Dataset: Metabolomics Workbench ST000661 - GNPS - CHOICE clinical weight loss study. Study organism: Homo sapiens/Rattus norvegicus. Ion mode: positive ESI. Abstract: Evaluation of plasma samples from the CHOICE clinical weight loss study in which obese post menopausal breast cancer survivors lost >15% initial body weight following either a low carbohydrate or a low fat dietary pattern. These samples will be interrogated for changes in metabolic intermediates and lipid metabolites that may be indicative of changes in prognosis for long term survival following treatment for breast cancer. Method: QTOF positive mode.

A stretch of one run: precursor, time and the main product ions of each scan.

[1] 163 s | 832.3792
strong (>30%): 195.0356
medium (5-30%): 116.9684 196.0389

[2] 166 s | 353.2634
strong (>30%): 293.0048 353.2657
medium (5-30%): 146.8748 148.8908 232.9819
weak (<5%): 59.0624 81.0719 127.0910 250.9945 270.1086

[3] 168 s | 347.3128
strong (>30%): 347.3133
medium (5-30%): 153.1393
weak (<5%): 195.0331

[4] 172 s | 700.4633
strong (>30%): 659.2867
medium (5-30%): 184.0719 639.2930
weak (<5%): 195.0453 641.3591

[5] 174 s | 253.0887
strong (>30%): 59.0642 116.9685 195.0357
medium (5-30%): 134.9790 253.0904
weak (<5%): 114.9510

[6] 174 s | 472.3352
strong (>30%): 429.2956 472.3400
medium (5-30%): 161.0207 411.2867
weak (<5%): 353.2188 412.2197

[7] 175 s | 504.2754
strong (>30%): 443.2229 504.2802
medium (5-30%): 281.1923 461.2487
weak (<5%): 118.9205 195.0363 236.0219 441.8137 443.2432

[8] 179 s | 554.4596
strong (>30%): 355.0692 371.0998 554.4595
medium (5-30%): 207.0317 223.0615 266.9977 281.0512 341.0195 537.1460 537.4349

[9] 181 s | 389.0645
strong (>30%): 116.9681 195.0358
medium (5-30%): 134.9782 371.0552
weak (<5%): 389.0644

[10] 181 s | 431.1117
strong (>30%): 195.0352 237.0822
medium (5-30%): 116.9680 431.1103

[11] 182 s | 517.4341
strong (>30%): 193.0460 347.2914 500.3335
medium (5-30%): 59.0643 59.0702 195.0384 232.9904 291.1257 323.2492 499.3322

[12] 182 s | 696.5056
strong (>30%): 507.3679 661.4684 696.5015
medium (5-30%): 399.2396 489.3545 491.3821 502.3792 555.4064 581.5395 678.4489

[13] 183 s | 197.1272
strong (>30%): 113.0333 116.9688 155.0802 155.0908 197.1289
medium (5-30%): 113.0582 113.9489 117.9717 118.9773 137.1124

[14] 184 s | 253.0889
strong (>30%): 59.0642 116.9684 195.0354
medium (5-30%): 134.9792 253.0895
weak (<5%): 114.9533 152.9897

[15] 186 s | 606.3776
strong (>30%): 215.0912 392.2895 411.0388 412.0489 606.3793
medium (5-30%): 217.0171 218.0204 392.3145 465.3762 588.0694

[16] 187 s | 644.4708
strong (>30%): 609.4346 644.4688
medium (5-30%): 227.1286 371.2035 465.2210 506.3447 584.2887

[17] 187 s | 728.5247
strong (>30%): 668.5201 728.5278
medium (5-30%): 309.2153 310.2115 337.2697 443.2531 483.3592 534.3845 687.4921 693.5155

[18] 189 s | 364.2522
strong (>30%): 323.2253
medium (5-30%): 255.2588 329.2986 341.2350 347.3037
weak (<5%): 254.2558 364.2518

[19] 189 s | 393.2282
strong (>30%): 149.0228 217.0184 351.3086 352.3096
medium (5-30%): 84.0842 115.0754 150.0230 151.0349 195.0391 376.2630

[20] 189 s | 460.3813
strong (>30%): 460.3761
medium (5-30%): 164.0681 176.0694 309.2114 383.2523 414.3662 419.2231 442.3646
weak (<5%): 195.0337 425.3204

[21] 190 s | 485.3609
strong (>30%): 485.3610
medium (5-30%): 309.2080 310.2120 323.2251 324.2317 384.2839 444.2708
weak (<5%): 291.2821 384.2454 443.2767

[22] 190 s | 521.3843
strong (>30%): 443.3494 461.3530 503.3858 521.3792
medium (5-30%): 195.0315 221.0756 235.0875 415.3531 425.3292 485.2076

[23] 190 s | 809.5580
strong (>30%): 309.2099 503.3072 689.4877 707.5063 749.2252 749.5023 791.5034
medium (5-30%): 637.3455 657.4396 749.5592

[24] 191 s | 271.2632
strong (>30%): 271.2610
medium (5-30%): 57.0757
weak (<5%): 55.0574 69.0771 71.0982 89.0621 109.0994 209.1130

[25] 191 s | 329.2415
strong (>30%): 329.2415
medium (5-30%): 62.0663 213.1426 312.2984
weak (<5%): 59.0823 62.0614 69.0759 71.0893 232.9955 311.3172

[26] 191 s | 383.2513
strong (>30%): 323.2253
medium (5-30%): 341.2383 383.2538

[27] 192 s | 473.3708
strong (>30%): 473.3711
medium (5-30%): 195.0362 279.0924 340.2970 430.3243 455.3549 455.3963 456.3307
weak (<5%): 189.0993 237.0867

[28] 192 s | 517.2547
strong (>30%): 232.9828 517.2531
medium (5-30%): 323.2258
weak (<5%): 146.8731 148.8912 250.9922 415.1448 433.1660 457.1839

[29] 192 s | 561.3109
strong (>30%): 217.0183
medium (5-30%): 367.2858 501.2733 501.3515 561.3089

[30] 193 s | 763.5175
strong (>30%): 763.5105
medium (5-30%): 309.2097 383.2486 635.4913 653.4987 722.4401 722.4672 727.5366 745.5285
weak (<5%): 705.4637

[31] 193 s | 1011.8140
strong (>30%): 667.5147 1011.8086
medium (5-30%): 309.2157 727.5405
weak (<5%): 383.2443

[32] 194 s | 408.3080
strong (>30%): 221.1750 250.1774 266.1711 408.3106
medium (5-30%): 81.0200 178.1204 206.1504 294.1654 307.2492 362.3018

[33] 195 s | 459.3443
strong (>30%): 459.3454
medium (5-30%): 441.3304
weak (<5%): 137.1307 195.0350 323.2292 399.3278 418.2363

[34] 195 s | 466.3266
strong (>30%): 323.2243 324.2283 384.2518 406.2336 466.3279
medium (5-30%): 294.3065 312.3328 342.2426 393.0896 448.3852

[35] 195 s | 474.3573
strong (>30%): 195.0381 201.1087 280.0931 313.2736 344.2693 414.2592 439.3429 457.3602
medium (5-30%): 116.9695 369.8813

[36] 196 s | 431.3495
strong (>30%): 116.9687 195.0359 237.0827 431.3531
weak (<5%): 237.1187

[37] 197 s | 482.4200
strong (>30%): 482.4225
medium (5-30%): 85.0308 341.3101 464.4014
weak (<5%): 104.1046 323.2190 381.1814 454.3413 464.3057

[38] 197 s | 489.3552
strong (>30%): 454.3700 471.3918 489.3507
medium (5-30%): 165.1021 193.0986 471.3543
weak (<5%): 195.0352 237.0871 314.2748 397.3210

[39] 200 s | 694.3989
strong (>30%): 500.3697 694.3997
medium (5-30%): 579.5351
weak (<5%): 162.0494 634.0660

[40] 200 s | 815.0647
strong (>30%): 427.0105 603.0296 621.0407 797.0582 815.0731
medium (5-30%): 324.9048 516.9140
weak (<5%): 445.0203

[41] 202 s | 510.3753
strong (>30%): 184.0710 369.3278 369.3421 432.3260 492.3465 492.3734
medium (5-30%): 432.3538 432.3714 450.3112 493.3819

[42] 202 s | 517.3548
strong (>30%): 517.3564
medium (5-30%): 195.0336 349.2420 476.1838

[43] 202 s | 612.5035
strong (>30%): 612.5000
medium (5-30%): 457.0022 508.2676 577.3611 594.4357 595.4739 595.5098
weak (<5%): 177.1181 356.0964 371.2251

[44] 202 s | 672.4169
strong (>30%): 460.3772 478.3911 672.4208
medium (5-30%): 195.0345 442.3765
weak (<5%): 282.0780 341.3131 531.4055

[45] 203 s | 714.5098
strong (>30%): 714.5149
medium (5-30%): 184.0746 495.4018 696.4617
weak (<5%): 483.3737 489.3716 520.3503 696.4990 697.4151 712.2056

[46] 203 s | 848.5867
strong (>30%): 293.2116 521.3486 659.4518 813.5472
medium (5-30%): 184.0726 795.5431 830.5232 830.5699 830.6205 831.5341

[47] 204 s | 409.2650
strong (>30%): 195.0342 349.2409
medium (5-30%): 151.0770 215.0103 217.0195 367.2502
weak (<5%): 203.1064 350.2505

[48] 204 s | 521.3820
strong (>30%): 195.0351 400.9534 443.3582 461.3522 503.4015
medium (5-30%): 59.0677 137.0593 155.0702 167.0655 293.2271

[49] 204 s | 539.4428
strong (>30%): 59.0630 539.4446
medium (5-30%): 59.0712

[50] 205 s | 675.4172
strong (>30%): 195.0358
medium (5-30%): 116.9690 675.4217
weak (<5%): 534.4277 659.3198

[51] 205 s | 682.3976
strong (>30%): 488.3994 637.3544 682.3940
medium (5-30%): 353.1962 470.3830 613.4937 622.0374 637.3314 664.4095 665.3261

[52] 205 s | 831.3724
strong (>30%): 831.3716
medium (5-30%): 195.0352 619.0083 637.3405
weak (<5%): 116.9678 618.0151 637.3657 813.0514 813.5314 813.5533

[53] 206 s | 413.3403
strong (>30%): 232.9823 293.0017 413.3395
medium (5-30%): 97.0678 149.1293 195.0323 217.0217 219.0224 395.3243 395.3546

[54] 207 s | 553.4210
strong (>30%): 59.0647 59.0834 195.0324 321.2838 359.3176 518.3911
medium (5-30%): 104.1068 184.0729 446.0053

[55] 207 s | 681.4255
strong (>30%): 487.3929 681.4243
medium (5-30%): 201.0414 451.3761 469.3780 487.3176 603.0200 621.0412 621.2539 621.3679

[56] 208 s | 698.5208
strong (>30%): 217.0166 504.3706 698.5182
medium (5-30%): 218.0217 335.2601 503.3703 529.3857 611.4713 613.4785 629.4778

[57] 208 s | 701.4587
strong (>30%): 701.4561
medium (5-30%): 195.0365 485.3594 641.2391 660.2827 699.2211
weak (<5%): 231.1460 262.2235 431.2901 531.3875

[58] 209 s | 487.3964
strong (>30%): 487.3949
medium (5-30%): 451.3759 469.3847
weak (<5%): 146.8735 207.1539 423.3718 427.0127 445.3812 452.3711 469.4196

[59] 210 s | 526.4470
strong (>30%): 526.4475
medium (5-30%): 177.0920 217.0152 365.3092 431.3026 463.3765 466.1953 466.3583 491.3720
weak (<5%): 491.3439

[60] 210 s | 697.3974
strong (>30%): 217.0179 503.3712 697.4072
medium (5-30%): 581.2424 637.3066

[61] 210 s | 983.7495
strong (>30%): 503.3682 983.7444
medium (5-30%): 965.6354
weak (<5%): 923.5484 965.6727

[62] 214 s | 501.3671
strong (>30%): 59.0631 501.3717
medium (5-30%): 95.0883 195.0414

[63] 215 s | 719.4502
strong (>30%): 184.0732 659.4607 677.3049
medium (5-30%): 195.0374 518.3359 631.3497 677.2869

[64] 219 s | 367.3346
strong (>30%): 367.3339
medium (5-30%): 59.0640 116.9687
weak (<5%): 67.0659 119.0897 127.0842 131.0949 159.1172

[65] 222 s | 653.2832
strong (>30%): 597.2183 653.2823
medium (5-30%): 541.1564
weak (<5%): 329.0991 352.9995 385.1569 409.0600 485.0958 651.2057

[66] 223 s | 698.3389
strong (>30%): 638.3147 698.3463
medium (5-30%): 227.1275 399.2365 557.4108 582.2512 638.2905 653.2916 663.4711 681.4946

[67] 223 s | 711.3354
strong (>30%): 711.3339
medium (5-30%): 59.0647 517.3498 651.3525
weak (<5%): 427.0138 517.3631 517.4380 589.0804 615.0642

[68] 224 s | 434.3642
strong (>30%): 195.0365 434.3631
medium (5-30%): 168.0603 352.2159 416.3471
weak (<5%): 417.3451

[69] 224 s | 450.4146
strong (>30%): 347.3107 433.3926
medium (5-30%): 59.0632 89.0643 151.0964 151.1098 195.0320 256.0035 347.3454 450.4146

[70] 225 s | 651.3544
strong (>30%): 651.3574
medium (5-30%): 195.0374 353.1866 539.2439 595.2877
weak (<5%): 165.0313 217.0177 539.2258 595.4298

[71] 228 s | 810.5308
strong (>30%): 810.5323
medium (5-30%): 184.0733 616.1780 627.4619 751.4514
weak (<5%): 625.5212 669.4730 792.5081 792.5377 793.5278

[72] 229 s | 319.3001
strong (>30%): 218.1032 240.9865
medium (5-30%): 255.2050

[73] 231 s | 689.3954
strong (>30%): 195.0357 689.3966
medium (5-30%): 116.9654 629.4094
weak (<5%): 671.5146

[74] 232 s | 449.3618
strong (>30%): 59.0612 116.9689 165.1358 195.0311 255.0033 372.9939 392.2410 430.9919 431.0241 449.3642

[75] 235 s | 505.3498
strong (>30%): 505.3557
medium (5-30%): 155.0300 195.0320 373.3150 459.3487 487.3352
weak (<5%): 400.9842

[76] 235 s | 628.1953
strong (>30%): 355.0690 371.1010 445.1180 628.1929
medium (5-30%): 223.0637 266.9956 281.0497 297.0843 341.0189 429.0865

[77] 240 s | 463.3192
strong (>30%): 445.3836 463.3189
medium (5-30%): 156.0640
weak (<5%): 139.0353 157.0669 165.0893 166.0854 195.0395 342.0293 427.3824

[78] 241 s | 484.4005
strong (>30%): 85.0310 333.3199 364.2638 424.2837 449.3961
medium (5-30%): 364.2377

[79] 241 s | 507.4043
strong (>30%): 317.2197 429.3385 447.3430 465.3623 507.4005
medium (5-30%): 179.0692 275.1831 411.3421 489.3799 489.4039

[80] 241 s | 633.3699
strong (>30%): 195.0347 633.3680
medium (5-30%): 116.9699
weak (<5%): 383.2328

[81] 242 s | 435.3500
strong (>30%): 195.0363 435.3451
medium (5-30%): 173.1357 333.2792 351.1978 374.9515 417.3281 417.3510
weak (<5%): 116.9688 263.1693

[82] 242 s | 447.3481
strong (>30%): 195.0362 253.0878 401.3676 405.3310 429.3765 447.3414
medium (5-30%): 237.0829 389.0641 429.3619 431.0828

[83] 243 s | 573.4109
strong (>30%): 195.0350 573.4169
medium (5-30%): 59.0665 116.9642 555.3877

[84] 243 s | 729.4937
strong (>30%): 729.4949
medium (5-30%): 641.4024 669.3240 669.3569 711.4877
weak (<5%): 59.0632 489.3539

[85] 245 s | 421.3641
strong (>30%): 379.3174 421.3611
medium (5-30%): 195.0394 257.0024 295.0780 314.0098 343.2936 361.3110 375.3679 403.3454

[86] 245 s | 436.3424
strong (>30%): 112.0727 184.0760 419.3402 436.3486
medium (5-30%): 149.0201

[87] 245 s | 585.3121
strong (>30%): 195.0359
medium (5-30%): 116.9685 391.3687 585.3185
weak (<5%): 152.9877 371.0581 391.0643

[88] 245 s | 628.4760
strong (>30%): 195.0366 223.0620 371.1010 383.2414 429.0803 439.3456 495.3942 628.4848
medium (5-30%): 196.0413 355.0749

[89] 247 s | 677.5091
strong (>30%): 677.4995
medium (5-30%): 217.0177 277.2171 659.4992
weak (<5%): 383.2428 483.3463 505.3551 505.3736 579.5302 579.5494

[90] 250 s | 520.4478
strong (>30%): 59.0738 236.1260 460.3762 502.3644 502.4318
medium (5-30%): 59.0639 60.0877 200.1638 253.0809 502.4680

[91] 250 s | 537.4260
strong (>30%): 59.0638 537.4284
medium (5-30%): 195.0357 375.2896 518.7270 520.3716
weak (<5%): 238.9984

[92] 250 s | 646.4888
strong (>30%): 646.4883
medium (5-30%): 195.0267 229.1517 285.2421 467.3789
weak (<5%): 275.1574 285.2491 335.2634 417.3390 628.4970

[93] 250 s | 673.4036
strong (>30%): 195.0363 673.3967
medium (5-30%): 116.9747 655.4677

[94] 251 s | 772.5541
strong (>30%): 184.0709 631.4940 754.5000 754.5369
medium (5-30%): 364.2723 674.5449 712.4826 726.5164 737.5237 754.5611

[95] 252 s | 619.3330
strong (>30%): 619.3311
medium (5-30%): 195.0337 351.2422 407.2996 601.3147 601.3450
weak (<5%): 233.1538 313.1803 338.1574 425.2784

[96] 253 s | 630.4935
strong (>30%): 561.4453 630.4922
medium (5-30%): 227.1300 285.2449 351.2533 357.0587 439.3479 463.3750 579.4536 613.3394

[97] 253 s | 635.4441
strong (>30%): 195.0351
medium (5-30%): 116.9683 635.4501
weak (<5%): 617.4977

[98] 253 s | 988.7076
strong (>30%): 988.7043
medium (5-30%): 293.2104 643.4576 659.4557 829.5413 935.6624 953.6700
weak (<5%): 545.3786 935.6876 970.6745

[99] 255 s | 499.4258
strong (>30%): 59.0642 499.4221
medium (5-30%): 195.0362 439.2232 481.3701
weak (<5%): 189.0614 463.2833

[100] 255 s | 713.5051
strong (>30%): 501.3546 519.3619 713.5073
medium (5-30%): 313.2796 349.2256 518.4270 695.4987
weak (<5%): 177.0519 195.0346 431.2452

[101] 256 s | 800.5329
strong (>30%): 184.0733 782.5552
medium (5-30%): 455.3348 521.3700 606.4567 615.5193 639.4474 641.5189 764.5154 783.5510

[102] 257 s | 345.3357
strong (>30%): 57.0378 75.0460 93.0578 345.3386
medium (5-30%): 57.0456 57.0777 71.0874 71.0998 142.0856
weak (<5%): 85.1075

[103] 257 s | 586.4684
strong (>30%): 257.2116 335.2650 351.2498 411.3080 451.3440 535.4372 586.4656
medium (5-30%): 195.0358 261.2211 517.4277

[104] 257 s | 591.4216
strong (>30%): 503.3327 591.4206
medium (5-30%): 573.4152
weak (<5%): 198.0511 373.2363 391.2413 473.3307 531.4058 574.4690 589.5512

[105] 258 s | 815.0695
strong (>30%): 427.0119 603.0300 621.0397 797.0598 815.0708
weak (<5%): 324.9079 445.0285

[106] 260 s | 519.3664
strong (>30%): 501.3542 519.3697
medium (5-30%): 177.0546 347.2856 459.2823
weak (<5%): 195.0329 417.2943 458.3426 459.3525 460.2593

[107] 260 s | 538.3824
strong (>30%): 223.0656 281.0505 397.3743 521.1160
medium (5-30%): 59.0634 207.0326 299.0579 377.2844 461.3672 503.3681

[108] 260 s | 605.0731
strong (>30%): 217.0170 411.0458
medium (5-30%): 587.0533 605.0767
weak (<5%): 484.9340

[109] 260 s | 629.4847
strong (>30%): 571.3027 629.4759
medium (5-30%): 195.0344 355.2167 356.2047 468.3777
weak (<5%): 232.9841 377.2682 454.3821 569.1706

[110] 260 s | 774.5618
strong (>30%): 756.5507 774.5544
medium (5-30%): 184.0728
weak (<5%): 495.4034 533.4161 615.4941

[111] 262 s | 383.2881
strong (>30%): 59.0712 67.0554 95.0888 109.0988 157.1074 173.1336 365.2064

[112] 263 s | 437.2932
strong (>30%): 377.2717
medium (5-30%): 59.0626 195.0367 395.2858
weak (<5%): 153.0182 377.1407 378.2702

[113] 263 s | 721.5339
strong (>30%): 721.5290
medium (5-30%): 59.0631
weak (<5%): 277.2164 465.2861 661.2554 703.4692

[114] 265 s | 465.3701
strong (>30%): 465.3640
medium (5-30%): 195.0378 405.3425 429.3668 447.3452 447.3755 447.4075
weak (<5%): 137.0952 178.0983 182.0655

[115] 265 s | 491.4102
strong (>30%): 171.1550 491.4122
medium (5-30%): 59.0646 116.9680 154.1255 195.0315 263.2358 320.2284 423.3537 431.3583

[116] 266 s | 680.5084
strong (>30%): 491.3727 680.5098
medium (5-30%): 217.0179 383.2418 383.2575 645.4783 662.5053
weak (<5%): 155.1115 491.4119 564.2509

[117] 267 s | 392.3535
strong (>30%): 149.0216 392.3535
medium (5-30%): 126.0564 126.0730 150.0267 167.0336
weak (<5%): 116.9637 168.0338 195.0385 288.2530

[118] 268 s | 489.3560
strong (>30%): 489.3601
medium (5-30%): 369.0837
weak (<5%): 163.0370
